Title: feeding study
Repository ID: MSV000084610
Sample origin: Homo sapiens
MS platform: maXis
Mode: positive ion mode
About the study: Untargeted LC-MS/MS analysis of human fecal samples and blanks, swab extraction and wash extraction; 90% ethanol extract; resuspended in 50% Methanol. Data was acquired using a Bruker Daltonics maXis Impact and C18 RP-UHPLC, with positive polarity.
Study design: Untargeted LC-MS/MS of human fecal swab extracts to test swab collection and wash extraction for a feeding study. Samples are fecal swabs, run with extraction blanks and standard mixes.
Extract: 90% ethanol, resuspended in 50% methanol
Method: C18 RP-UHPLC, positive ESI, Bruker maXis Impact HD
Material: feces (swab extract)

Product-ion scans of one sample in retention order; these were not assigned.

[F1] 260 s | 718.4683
vs above 60% of base peak: 144.1083 | m 5-25%: 83.0534,102.0962,115.0806,127.0811,130.0919,145.1118,288.1929,361.2173,379.2282

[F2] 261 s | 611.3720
vs above 60% of base peak: 89.0641,133.0916 | s 25-60%: 177.1199,608.3419 | m 5-25%: 87.0480,111.0494,137.0663,155.0768,199.1050,608.8443

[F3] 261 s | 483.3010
vs above 60% of base peak: 89.0643,133.0920 | s 25-60%: 177.1207 | m 5-25%: 102.0731,110.0763,144.0835,156.0837,221.1482,438.3174,466.3153

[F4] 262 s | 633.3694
vs above 60% of base peak: 633.3674 | m 5-25%: 89.0643,133.0921,630.3594,630.8593,631.3615 | w below 5%: 177.1207,393.2296,437.2564,481.2844

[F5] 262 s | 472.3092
vs above 60% of base peak: 89.0643,133.0921 | s 25-60%: 102.0723,124.0863,177.1208,345.1920 | m 5-25%: 73.0330,80.0587,87.0486,469.3324

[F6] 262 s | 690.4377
vs above 60% of base peak: 130.0925 | s 25-60%: 123.0864,127.0812,156.1095,233.1643,289.1934,381.2447,510.3295,655.3831 | m 5-25%: 145.0927

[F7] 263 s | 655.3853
vs above 60% of base peak: 655.3834 | m 5-25%: 133.0928,652.3749,652.8765,653.3770 | w below 5%: 89.0647,305.1718,393.2291,437.2572,481.2878

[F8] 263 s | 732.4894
vs above 60% of base peak: 144.1093 | s 25-60%: 158.1256 | m 5-25%: 83.0539,102.0604,102.0968,116.1132,127.0818,145.1126,558.3550 | w below 5%: 115.0816

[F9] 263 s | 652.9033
vs above 60% of base peak: 89.0646,133.0925 | s 25-60%: 177.1213,393.2290,437.2580,481.2865,525.3146 | m 5-25%: 261.1440,305.1717,349.2012

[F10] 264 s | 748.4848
vs above 60% of base peak: 158.1256 | m 5-25%: 116.1130,159.1289,572.3710,574.3853,590.3823 | w below 5%: 83.0539,115.0814,116.0770,573.3745

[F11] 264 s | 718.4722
vs above 60% of base peak: 144.1093 | s 25-60%: 158.1254 | m 5-25%: 83.0540,102.0607,102.0962,115.0809,127.0820,130.0926,133.0925,145.1124

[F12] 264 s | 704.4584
vs above 60% of base peak: 144.1096 | m 5-25%: 83.0541,102.0606,102.0969,123.0870,127.0823,130.0931,145.1128,233.1665,524.3491
